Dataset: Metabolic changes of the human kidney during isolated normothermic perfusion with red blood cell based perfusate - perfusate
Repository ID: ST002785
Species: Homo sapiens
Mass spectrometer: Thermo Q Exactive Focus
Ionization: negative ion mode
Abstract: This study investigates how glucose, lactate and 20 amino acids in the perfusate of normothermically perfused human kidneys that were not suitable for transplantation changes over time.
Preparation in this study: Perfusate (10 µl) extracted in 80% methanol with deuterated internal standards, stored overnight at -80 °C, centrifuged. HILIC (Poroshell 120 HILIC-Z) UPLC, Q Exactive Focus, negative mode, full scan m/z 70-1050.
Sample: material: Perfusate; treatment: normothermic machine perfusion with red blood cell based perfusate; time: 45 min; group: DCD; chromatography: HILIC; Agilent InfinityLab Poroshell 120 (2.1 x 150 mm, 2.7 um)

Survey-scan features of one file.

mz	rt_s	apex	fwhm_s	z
313.134	182	7.7e4	28	-
174.059	183	9.4e4	59	-
118.001	186	1.2e5	103	-
176.859	186	5.9e4	93	-
210.932	188	2.1e5	53	-
351.107	188	1.4e5	27	1
189.000	188	7.7e4	23	-
259.936	188	4.8e4	104	-
324.945	188	4.5e4	39	-
200.951	188	3.6e4	37	-
145.087	189	4.1e4	65	-
187.003	190	2.1e5	25	1
135.074	190	6.0e4	6	-
837.002	190	3.5e4	14	-
174.861	190	8.2e4	91	-
182.861	190	5.1e4	92	-
214.022	190	4.2e4	30	-
261.020	191	3.5e4	60	-
259.022	191	9.4e4	61	-
198.027	191	4.9e4	14	-
221.030	191	4.5e4	42	-
153.030	191	3.5e4	28	-
257.939	192	1.4e5	109	-
277.014	192	1.7e5	26	-
152.023	192	1.1e5	23	-
172.005	192	1.0e5	24	-
836.006	192	4.3e4	2	-
319.241	192	4.3e4	45	-
192.990	192	4.0e4	30	-
169.007	193	7.4e4	93	-
182.857	193	4.2e4	91	-
141.011	193	3.3e4	21	-
178.859	193	9.1e4	93	-
136.028	194	2.7e5	28	-
213.017	194	3.3e4	45	-
135.073	194	6.8e4	21	-
517.990	194	3.6e4	12	-
279.012	195	1.6e5	25	-
165.056	195	1.1e5	27	-
222.081	195	6.5e4	71	-
174.002	195	3.4e4	27	-
224.007	195	7.5e4	68	-
838.667	195	3.6e4	16	-
222.010	196	5.9e4	80	-
312.908	196	1.3e5	41	1
462.990	196	1.2e5	33	-
500.322	196	3.7e4	9	-
837.336	196	3.6e4	16	-
281.009	197	6.3e4	24	-
135.074	197	5.5e4	7	-
354.986	197	6.5e4	28	-
283.052	197	5.0e4	26	-
464.987	198	9.5e4	25	-
314.905	198	6.1e4	36	-
356.915	198	4.6e4	27	-
466.984	198	5.2e4	22	-
176.953	198	4.6e4	37	-
209.067	198	3.5e4	33	-
694.000	198	3.2e4	15	-
127.943	198	1.6e5	41	-
331.919	198	1.0e5	40	-
221.970	198	6.7e4	54	-
838.002	198	6.0e4	22	-
694.665	198	3.2e4	7	-
253.019	199	1.0e5	26	-
226.005	199	4.1e4	41	-
329.483	199	1.1e5	24	-
144.045	199	3.5e4	31	-
328.484	200	9.1e4	30	-
246.982	200	8.0e4	28	-
355.984	200	6.6e4	19	-
278.938	200	4.7e4	32	-
695.331	200	3.2e4	9	-
180.860	200	1.2e5	93	-
197.958	200	1.1e5	40	-
463.988	200	3.4e4	24	-
99.926	200	3.2e4	73	-
110.917	201	1.0e5	30	-
356.983	201	7.7e4	19	-
156.945	201	5.5e4	41	-
254.939	201	1.8e5	47	-
281.055	201	1.6e5	26	-
258.921	201	6.5e4	25	-
199.954	201	5.1e4	41	-
327.486	201	4.3e4	25	-
332.916	201	1.7e5	41	-
174.008	201	1.2e5	27	-
301.983	201	1.1e5	26	-
250.976	201	8.9e4	28	-
291.210	201	4.3e4	45	-
357.981	201	3.4e4	19	-
252.023	201	3.2e4	27	-
209.934	202	5.4e4	49	-
407.989	202	3.6e4	24	-
311.912	202	3.3e4	29	-
108.920	202	2.8e5	40	-
330.481	202	8.0e4	23	-
185.022	202	3.0e5	37	-
199.970	203	1.5e5	33	-
188.035	203	7.7e4	29	-
